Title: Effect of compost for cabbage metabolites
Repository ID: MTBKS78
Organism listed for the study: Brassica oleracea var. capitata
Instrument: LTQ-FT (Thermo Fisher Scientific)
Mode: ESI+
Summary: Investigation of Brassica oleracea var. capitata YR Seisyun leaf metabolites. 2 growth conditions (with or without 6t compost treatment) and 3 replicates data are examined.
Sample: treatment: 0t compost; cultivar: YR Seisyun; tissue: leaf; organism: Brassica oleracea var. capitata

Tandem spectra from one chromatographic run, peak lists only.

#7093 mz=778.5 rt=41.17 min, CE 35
465.3:0.068 / 500.3:1.000 / 507.8:0.060 / 517.4:0.086 / 518.3:0.820 / 526.8:0.060 / 541.1:0.049 / 558.6:0.074 / 569.1:0.146 / 593.7:0.071 / 610.4:0.055 / 615.6:0.107 / 616.5:0.069 / 643.8:0.102 / 665.4:0.094 / 666.1:0.073 / 679.5:0.060 / 693.5:0.082 / 720.8:0.074 / 759.5:0.079 / 760.1:0.131 / 761.1:0.111

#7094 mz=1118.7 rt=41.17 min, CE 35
584.7:0.968 / 644.3:0.614 / 661.3:0.594 / 956.1:0.203 / 1060.7:1.000 / 1091.9:0.877

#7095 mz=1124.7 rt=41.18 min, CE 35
863.5:0.025 / 864.5:0.021 / 994.5:0.061 / 995.6:0.069 / 1037.6:0.021 / 1038.6:0.036 / 1065.6:0.712 / 1066.6:1.000 / 1095.6:0.030 / 1096.7:0.037 / 1105.6:0.156 / 1106.6:0.264

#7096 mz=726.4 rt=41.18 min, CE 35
371.4:0.067 / 470.4:0.053 / 493.3:0.042 / 553.7:0.071 / 581.3:0.052 / 584.5:0.064 / 597.6:0.051 / 608.3:0.245 / 609.4:0.081 / 613.5:1.000 / 614.3:0.090 / 627.5:0.488 / 628.4:0.094 / 631.3:0.110 / 635.9:0.067 / 645.3:0.074 / 671.0:0.054 / 679.6:0.090 / 680.3:0.047 / 697.1:0.108 / 707.5:0.248 / 708.2:0.073

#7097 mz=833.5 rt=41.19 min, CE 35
261.3:0.151 / 317.3:0.434 / 480.9:0.133 / 491.3:0.119 / 494.5:0.192 / 521.2:0.179 / 572.7:0.122 / 573.4:0.584 / 575.8:0.155 / 669.5:0.199 / 681.2:0.350 / 720.4:0.230 / 742.6:0.177 / 759.3:0.160 / 772.4:0.281 / 778.5:0.118 / 797.6:0.170 / 809.8:1.000 / 810.5:0.312 / 814.3:0.428 / 815.1:0.528 / 819.4:0.161

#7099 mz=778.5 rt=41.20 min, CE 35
281.3:0.245 / 447.0:0.289 / 448.2:0.133 / 452.6:0.160 / 460.2:0.270 / 467.1:0.147 / 491.4:0.312 / 500.3:1.000 / 504.3:0.184 / 518.3:0.551 / 559.2:0.474 / 586.4:0.203 / 593.3:0.152 / 594.9:0.092 / 606.0:0.207 / 616.3:0.163 / 666.8:0.598 / 678.4:0.203 / 699.8:0.186 / 729.0:0.093 / 742.5:0.328 / 760.5:0.211

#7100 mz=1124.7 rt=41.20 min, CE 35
863.5:0.029 / 994.6:0.076 / 995.6:0.057 / 1037.6:0.034 / 1038.6:0.031 / 1065.7:1.000 / 1066.6:0.803 / 1095.6:0.037 / 1096.7:0.032 / 1105.6:0.225 / 1106.6:0.208

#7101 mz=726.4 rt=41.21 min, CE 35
329.1:0.049 / 339.3:0.048 / 371.5:0.093 / 413.2:0.042 / 463.3:0.100 / 475.3:0.054 / 584.4:0.085 / 585.8:0.077 / 597.8:0.077 / 609.3:0.168 / 613.3:0.657 / 614.2:0.119 / 627.4:1.000 / 628.5:0.079 / 629.4:0.066 / 666.6:0.066 / 679.3:0.052 / 685.3:0.136 / 690.4:0.061 / 707.4:0.151 / 708.5:0.156 / 709.4:0.066

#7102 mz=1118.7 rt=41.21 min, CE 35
444.0:0.256 / 794.4:0.223 / 798.5:0.280 / 822.6:1.000 / 889.7:0.226 / 923.3:0.308 / 969.8:0.422 / 1007.3:0.704 / 1008.7:0.265 / 1014.4:0.231 / 1020.6:0.176 / 1081.5:0.930 / 1089.9:0.448 / 1091.4:0.132 / 1100.6:0.090

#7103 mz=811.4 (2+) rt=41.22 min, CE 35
666.1:0.120 / 680.1:0.521 / 681.0:0.073 / 722.4:0.074 / 723.0:0.095 / 727.7:0.034 / 736.6:1.000 / 737.4:0.194 / 788.1:0.188 / 789.1:0.058 / 793.2:0.078 / 793.9:0.041 / 801.7:0.044 / 994.5:0.037 / 995.5:0.031 / 1065.5:0.088 / 1066.5:0.052 / 1164.5:0.176 / 1165.5:0.132 / 1166.6:0.038 / 1221.6:0.058 / 1222.5:0.046

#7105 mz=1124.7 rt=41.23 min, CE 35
863.6:0.026 / 864.6:0.023 / 898.7:0.023 / 994.6:0.081 / 995.7:0.072 / 1037.7:0.031 / 1038.7:0.043 / 1065.7:1.000 / 1066.6:0.999 / 1095.7:0.032 / 1096.7:0.030 / 1105.7:0.220 / 1106.7:0.236

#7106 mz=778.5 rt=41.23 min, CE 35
372.0:0.075 / 372.9:0.192 / 408.2:0.135 / 419.3:0.065 / 443.8:0.071 / 500.4:1.000 / 504.0:0.165 / 504.7:0.067 / 511.2:0.134 / 518.4:0.861 / 570.3:0.299 / 595.6:0.087 / 609.6:0.108 / 610.5:0.119 / 646.3:0.583 / 647.2:0.088 / 659.8:0.152 / 666.4:0.275 / 680.6:0.214 / 718.4:0.085 / 750.3:0.188 / 760.4:0.162
